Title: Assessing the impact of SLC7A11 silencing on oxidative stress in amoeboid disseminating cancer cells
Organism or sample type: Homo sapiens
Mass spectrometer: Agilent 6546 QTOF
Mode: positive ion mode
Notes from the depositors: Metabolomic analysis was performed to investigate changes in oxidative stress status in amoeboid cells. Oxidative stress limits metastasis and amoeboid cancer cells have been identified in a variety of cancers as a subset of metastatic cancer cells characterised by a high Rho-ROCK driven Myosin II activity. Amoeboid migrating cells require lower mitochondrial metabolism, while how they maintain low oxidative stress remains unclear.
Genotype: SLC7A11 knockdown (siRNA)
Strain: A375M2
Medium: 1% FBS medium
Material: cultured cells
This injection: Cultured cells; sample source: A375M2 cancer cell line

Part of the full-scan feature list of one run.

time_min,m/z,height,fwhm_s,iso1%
15.96,225.195,5.5e3,6,-
15.96,348.323,4.7e3,6,-
15.98,270.277,9.4e3,5,-
15.98,467.155,9.2e3,5,21
16.01,102.091,1.1e4,8,-
16.03,272.256,1.3e4,6,19
16.03,273.144,5.3e3,12,-
16.03,327.378,4.8e3,11,-
16.06,402.319,1.5e4,5,27
16.06,329.314,1.0e4,6,33
16.06,288.287,7.6e3,5,-
16.06,342.388,6.5e3,18,-
16.06,265.103,5.8e3,11,-
16.06,389.182,5.5e3,7,-
16.08,326.376,2.0e4,10,-
16.08,563.373,1.4e4,15,38
16.10,273.108,2.2e4,7,21
16.11,664.197,9.0e3,5,34
16.13,337.319,1.3e4,10,34
16.16,341.386,1.5e4,21,-
16.16,410.371,1.4e4,5,28
16.18,546.276,7.7e3,18,-
16.20,524.295,8.4e3,19,38
16.20,309.082,8.0e3,6,-
16.21,278.254,7.6e3,15,-
16.21,214.926,6.8e3,16,-
16.21,389.280,5.6e3,6,-
16.23,337.123,9.1e3,7,19
16.23,339.287,6.1e3,16,-
16.25,538.249,1.5e4,7,35
16.26,270.277,1.9e4,6,23
16.30,455.222,2.2e4,9,29
16.30,434.333,1.9e4,5,29
16.30,103.955,1.3e4,264,-
16.30,105.953,6.7e3,106,-
16.31,271.186,1.9e4,7,20
16.31,317.150,1.5e4,6,20
16.31,486.164,1.2e4,5,19
16.31,628.196,6.0e3,7,-
16.33,342.371,1.4e4,6,-
16.36,310.157,1.2e4,5,28
16.36,128.018,4.5e3,128,-
16.38,340.355,2.1e4,5,-
16.38,302.303,7.6e3,6,-
16.38,348.323,6.8e3,6,-
16.38,417.279,6.2e3,12,-
16.40,355.330,1.7e4,9,33
16.40,320.292,4.9e3,5,-
16.41,522.352,2.3e4,30,40
16.41,329.314,1.2e4,5,31
16.41,369.343,1.0e4,6,-
16.41,338.127,7.6e3,7,-
16.41,228.267,4.6e3,8,-
16.43,390.307,1.3e4,6,31
16.43,351.298,8.1e3,5,-
16.43,268.262,7.1e3,6,-
16.43,331.167,6.7e3,6,-
16.43,353.147,6.6e3,6,-
16.43,574.456,5.0e3,9,56
16.43,323.267,4.6e3,4,-
16.45,339.152,2.0e4,7,23
16.45,277.178,1.9e4,6,23
16.45,544.334,1.5e4,27,37
16.45,262.142,9.7e3,6,-
16.45,1051.791,7.4e3,11,-
16.45,313.319,6.5e3,10,-
16.45,346.309,5.5e3,7,-
16.46,342.371,1.8e4,5,22
16.46,107.085,6.0e3,8,-
16.46,333.134,5.8e3,6,-
16.46,325.103,4.6e3,4,-
16.48,316.319,1.3e4,6,24
16.48,540.392,5.0e3,30,-
16.51,648.222,5.6e3,6,-
16.55,301.254,9.5e3,6,-
16.56,272.293,8.8e3,5,-
16.61,282.277,7.8e3,5,30
16.63,437.191,1.4e4,6,29
16.63,489.300,9.7e3,12,37
16.63,453.164,9.2e3,6,43
16.63,409.144,6.7e3,13,-
16.63,419.238,4.9e3,9,-
16.65,300.288,2.2e4,6,22
16.65,504.374,1.9e4,12,28
16.65,327.119,5.9e3,12,-
16.65,286.309,5.4e3,8,-
16.65,532.435,4.5e3,29,-
16.66,342.371,2.1e4,6,32
16.66,104.106,7.5e3,38,-
16.66,475.322,6.8e3,103,-
16.70,769.300,7.2e3,10,40
16.70,323.304,5.8e3,5,-
16.70,249.155,5.5e3,112,-
16.73,270.277,1.8e4,5,24
16.73,114.091,7.1e3,7,-
16.73,447.123,6.5e3,6,-
16.73,268.273,5.8e3,6,-
16.73,278.254,4.7e3,12,-
16.73,273.222,4.7e3,5,-
16.73,429.076,4.6e3,6,-
16.75,372.118,9.2e3,6,32
16.75,226.251,6.8e3,5,-
16.75,321.324,5.8e3,5,-
16.75,335.099,5.2e3,45,-
16.75,898.314,4.5e3,7,54
16.76,348.323,7.9e3,6,-
16.78,299.181,9.4e3,6,-
16.78,628.197,5.2e3,6,-
16.78,284.293,4.7e3,11,-
16.80,429.237,7.3e3,18,37
16.81,554.369,1.8e4,36,57
16.81,341.358,7.7e3,5,-
16.81,928.667,5.5e3,14,42
16.81,245.077,5.2e3,5,-
16.83,464.382,1.1e4,14,-
16.83,569.360,9.9e3,32,-
16.83,927.666,8.3e3,16,52
16.83,267.278,5.5e3,5,-
16.83,335.217,5.4e3,14,-
16.83,525.370,5.2e3,33,-
16.83,286.272,4.9e3,7,-
16.85,282.277,2.2e4,6,21
16.85,369.345,1.2e4,5,-
16.85,1051.793,1.2e4,14,55
16.85,1067.783,4.7e3,6,62
16.86,419.157,1.5e4,5,-
16.86,300.288,8.1e3,5,-
16.86,346.308,8.0e3,5,-
16.86,272.292,6.5e3,6,-
16.88,237.110,2.2e4,6,14
16.88,209.116,2.0e4,7,14
16.88,515.279,1.9e4,24,33
16.88,228.267,1.3e4,9,14
16.88,524.367,1.2e4,55,-
16.88,349.133,9.1e3,6,-
16.88,525.092,5.5e3,5,-
16.88,531.109,5.5e3,5,-
16.88,553.089,4.5e3,5,-
16.90,232.110,9.6e3,7,-
16.90,293.068,7.1e3,5,-
16.90,547.074,5.0e3,6,-
16.90,547.352,4.7e3,26,-
16.91,339.711,6.4e3,9,57
16.91,383.324,5.8e3,4,-
16.91,339.804,5.3e3,10,-
16.93,290.282,1.6e4,9,31
16.93,127.122,5.9e3,12,-
16.93,339.849,5.3e3,10,-
16.93,339.987,5.3e3,10,-
16.93,340.626,5.1e3,9,39
16.93,621.411,4.9e3,20,51
16.95,339.577,1.8e4,9,30
16.95,342.370,1.6e4,6,27
16.95,339.643,1.4e4,9,35
16.95,339.598,1.4e4,9,43
16.95,339.687,1.3e4,9,36
16.95,339.665,1.0e4,9,40
16.95,339.732,8.6e3,9,51
16.95,310.308,8.4e3,9,-
16.95,268.298,8.0e3,8,-
16.95,252.267,7.6e3,10,-
16.95,339.918,6.8e3,10,-
16.95,339.824,6.7e3,11,48
16.95,339.785,6.7e3,9,-
16.95,339.774,6.7e3,10,-
16.95,470.356,6.4e3,5,-
16.95,340.580,6.2e3,8,53
16.95,340.016,5.8e3,8,-
16.95,339.964,5.3e3,9,-
16.95,339.893,5.2e3,10,-
16.95,340.647,5.0e3,8,41
16.95,339.763,4.9e3,9,52
16.95,339.862,4.5e3,6,84
16.95,340.032,4.5e3,7,-
16.96,361.316,1.4e4,6,-
16.96,256.262,1.2e4,11,-
16.96,224.236,8.7e3,7,-
16.96,339.725,8.1e3,7,-
16.96,339.739,8.1e3,11,56
16.96,339.831,7.0e3,10,57
16.96,126.090,6.0e3,8,-
16.96,240.266,5.3e3,8,-
16.96,339.949,5.1e3,9,-
16.96,340.006,5.0e3,8,-
16.98,339.622,1.3e4,9,-
16.98,339.757,6.4e3,9,74
16.98,110.096,5.0e3,8,-
16.98,339.872,4.8e3,10,-
16.98,339.941,4.6e3,9,-
17.01,369.186,6.1e3,8,-
17.03,209.152,4.8e3,6,-
17.05,546.349,9.1e3,51,-
17.05,277.175,6.5e3,8,-
17.05,343.330,6.4e3,7,36
17.06,365.311,1.3e4,5,-
17.06,316.319,8.7e3,5,-
17.06,298.309,7.7e3,5,-
17.06,587.299,6.2e3,26,39
17.08,449.146,1.3e4,5,29
17.08,490.358,1.2e4,4,34
